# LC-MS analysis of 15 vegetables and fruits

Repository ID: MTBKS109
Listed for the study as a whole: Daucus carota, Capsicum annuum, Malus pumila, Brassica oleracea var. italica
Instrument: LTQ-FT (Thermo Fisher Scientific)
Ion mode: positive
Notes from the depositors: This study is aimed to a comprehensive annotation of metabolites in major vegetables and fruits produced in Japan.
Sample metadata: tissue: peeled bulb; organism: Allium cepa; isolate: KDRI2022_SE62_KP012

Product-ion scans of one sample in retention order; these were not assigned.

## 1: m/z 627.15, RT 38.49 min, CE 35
(303.07, 79)
(465.04, 100)

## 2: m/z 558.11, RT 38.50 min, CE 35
(339.03, 33)
(393.13, 9)
(428.99, 39)
(450.11, 3)
(468.05, 100)
(483.03, 8)

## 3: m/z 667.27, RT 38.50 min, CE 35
(188.06, 6)
(204.91, 10)
(334.23, 100)
(487.12, 3)
(505.31, 7)
(648.28, 4)
(649.30, 5)
(656.12, 9)

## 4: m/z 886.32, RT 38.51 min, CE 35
(393.96, 17)
(537.91, 13)
(560.81, 14)
(706.31, 15)
(739.11, 20)
(790.21, 18)
(807.18, 56)
(835.53, 31)
(842.69, 65)
(864.66, 100)
(865.53, 81)
(867.72, 26)
(872.12, 55)
(874.23, 80)

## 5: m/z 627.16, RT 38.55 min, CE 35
(303.06, 81)
(465.04, 100)

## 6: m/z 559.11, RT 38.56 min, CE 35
(339.06, 27)
(340.05, 5)
(393.12, 8)
(429.02, 44)
(429.98, 7)
(468.06, 100)
(469.03, 21)
(482.98, 8)

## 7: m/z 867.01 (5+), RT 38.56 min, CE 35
(770.84, 27)
(807.31, 24)
(811.58, 27)
(816.59, 30)
(819.90, 18)
(835.63, 100)
(836.25, 36)
(898.41, 40)
(932.23, 20)
(936.33, 22)
(969.10, 29)
(987.62, 20)
(993.81, 34)
(1027.37, 20)

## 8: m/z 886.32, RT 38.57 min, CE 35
(381.44, 14)
(715.55, 17)
(799.86, 28)
(823.69, 16)
(825.53, 15)
(838.02, 58)
(851.82, 38)
(857.39, 61)
(861.15, 20)
(862.00, 30)
(863.07, 46)
(865.73, 44)
(867.41, 17)
(872.83, 100)

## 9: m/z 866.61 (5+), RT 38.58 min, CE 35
(807.16, 12)
(811.50, 11)
(816.43, 20)
(835.54, 100)
(836.60, 10)
(852.22, 12)
(898.24, 38)
(913.05, 18)
(936.59, 15)
(964.17, 9)
(993.67, 19)
(996.23, 9)
(1027.35, 15)
(1086.50, 10)

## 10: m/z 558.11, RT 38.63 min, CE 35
(338.99, 32)
(340.11, 8)
(393.11, 8)
(428.97, 46)
(429.99, 10)
(450.14, 3)
(468.07, 100)
(469.06, 30)
(482.94, 8)

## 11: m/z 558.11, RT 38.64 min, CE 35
(339.04, 16)
(340.09, 14)
(340.99, 31)
(394.22, 4)
(395.16, 9)
(428.97, 10)
(430.01, 24)
(430.96, 53)
(452.15, 5)
(468.09, 35)
(469.07, 55)
(470.08, 100)
(484.00, 4)
(484.92, 11)

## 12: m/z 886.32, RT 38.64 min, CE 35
(544.65, 23)
(687.65, 25)
(806.72, 37)
(811.10, 29)
(820.96, 32)
(831.56, 22)
(832.51, 66)
(835.31, 46)
(836.82, 32)
(847.41, 60)
(852.22, 44)
(857.74, 66)
(874.08, 100)
(876.73, 89)

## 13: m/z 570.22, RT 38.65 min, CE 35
(207.22, 9)
(248.53, 15)
(342.91, 20)
(347.09, 9)
(355.18, 30)
(372.95, 100)
(399.30, 14)
(400.29, 9)
(408.12, 67)
(480.20, 75)
(481.25, 18)
(533.61, 8)
(534.43, 12)
(552.32, 13)

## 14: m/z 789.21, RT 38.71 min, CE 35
(303.09, 100)
(465.10, 63)
(595.00, 19)
(626.95, 84)
(655.15, 13)
(665.34, 16)
(702.17, 35)
(743.50, 11)
(745.25, 10)
(767.24, 22)
(770.72, 24)
(771.63, 11)
(779.55, 55)
(780.45, 17)

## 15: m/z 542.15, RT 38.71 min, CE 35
(226.03, 4)
(238.01, 19)
(251.01, 8)
(256.02, 12)
(273.98, 68)
(458.08, 16)
(488.11, 7)
(505.98, 15)
(523.48, 7)
(524.09, 100)

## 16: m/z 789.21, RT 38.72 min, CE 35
(284.99, 40)
(303.04, 58)
(304.23, 70)
(411.32, 37)
(529.25, 52)
(547.11, 71)
(571.38, 42)
(627.04, 36)
(628.32, 68)
(644.40, 47)
(708.80, 76)
(741.63, 37)
(767.80, 46)
(773.16, 100)

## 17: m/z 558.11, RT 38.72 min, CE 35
(339.01, 28)
(340.10, 8)
(393.04, 7)
(394.06, 3)
(429.00, 46)
(430.03, 14)
(468.07, 100)
(469.07, 35)
(483.00, 9)
(484.06, 3)

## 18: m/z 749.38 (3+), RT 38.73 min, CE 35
(508.48, 18)
(609.53, 8)
(694.66, 9)
(701.74, 8)
(874.63, 6)
(902.41, 18)
(903.18, 14)
(959.46, 32)
(960.16, 33)
(986.67, 17)
(987.56, 5)
(995.23, 100)
(996.05, 24)
(1051.49, 4)

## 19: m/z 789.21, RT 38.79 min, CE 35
(265.08, 13)
(267.03, 11)
(303.06, 100)
(381.05, 9)
(402.32, 9)
(441.21, 11)
(447.10, 9)
(459.29, 10)
(464.96, 91)
(609.03, 10)
(626.05, 19)
(626.99, 40)
(659.20, 13)
(770.99, 8)

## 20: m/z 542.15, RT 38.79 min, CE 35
(226.06, 4)
(238.01, 16)
(251.01, 9)
(255.99, 11)
(274.09, 67)
(458.18, 15)
(488.11, 8)
(506.03, 15)
(524.03, 100)

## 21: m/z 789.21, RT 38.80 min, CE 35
(303.04, 100)
(441.22, 29)
(464.98, 57)
(466.11, 51)
(586.02, 25)
(592.31, 38)
(628.11, 79)
(655.99, 24)
(660.23, 39)
(700.22, 33)
(759.41, 29)
(761.19, 32)
(767.52, 75)
(771.99, 69)

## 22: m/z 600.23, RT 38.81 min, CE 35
(201.01, 10)
(219.00, 20)
(245.02, 10)
(249.06, 100)
(266.74, 50)
(367.14, 8)
(373.25, 9)
(385.17, 6)
(402.88, 71)
(440.12, 8)
(574.86, 9)
(582.15, 65)
(584.49, 12)
(591.08, 14)

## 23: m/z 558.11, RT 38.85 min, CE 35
(208.96, 3)
(338.99, 30)
(393.19, 5)
(429.07, 48)
(450.22, 3)
(468.07, 100)
(483.03, 9)

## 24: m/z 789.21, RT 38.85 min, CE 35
(234.97, 6)
(264.88, 23)
(302.98, 100)
(324.93, 6)
(369.21, 5)
(400.71, 6)
(401.31, 19)
(447.14, 7)
(465.19, 58)
(627.01, 48)
(724.15, 8)
(752.80, 7)
(771.07, 6)
(774.92, 8)

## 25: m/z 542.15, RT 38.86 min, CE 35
(225.95, 4)
(238.01, 15)
(251.00, 7)
(256.04, 11)
(274.09, 64)
(458.13, 17)
(488.09, 6)
(505.94, 15)
(524.07, 100)

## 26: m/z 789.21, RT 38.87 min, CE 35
(265.04, 28)
(303.12, 100)
(304.08, 69)
(324.79, 28)
(345.10, 33)
(401.90, 22)
(456.41, 31)
(465.53, 32)
(466.28, 37)
(627.26, 21)
(628.03, 66)
(655.26, 22)
(658.15, 19)
(744.65, 43)

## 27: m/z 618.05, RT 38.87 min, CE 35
(209.98, 6)
(339.02, 51)
(385.97, 5)
(489.05, 100)
(543.03, 13)

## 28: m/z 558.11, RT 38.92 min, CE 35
(338.98, 31)
(393.13, 5)
(429.00, 47)
(450.14, 4)
(468.05, 100)
(482.95, 9)

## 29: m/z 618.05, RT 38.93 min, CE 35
(210.00, 6)
(275.01, 3)
(339.01, 55)
(385.99, 9)
(489.08, 100)
(543.01, 13)

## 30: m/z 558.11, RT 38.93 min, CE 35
(339.05, 15)
(340.01, 8)
(341.00, 25)
(395.12, 5)
(429.14, 10)
(430.21, 28)
(431.00, 49)
(452.11, 4)
(468.05, 34)
(469.07, 40)
(470.06, 100)
(485.06, 8)
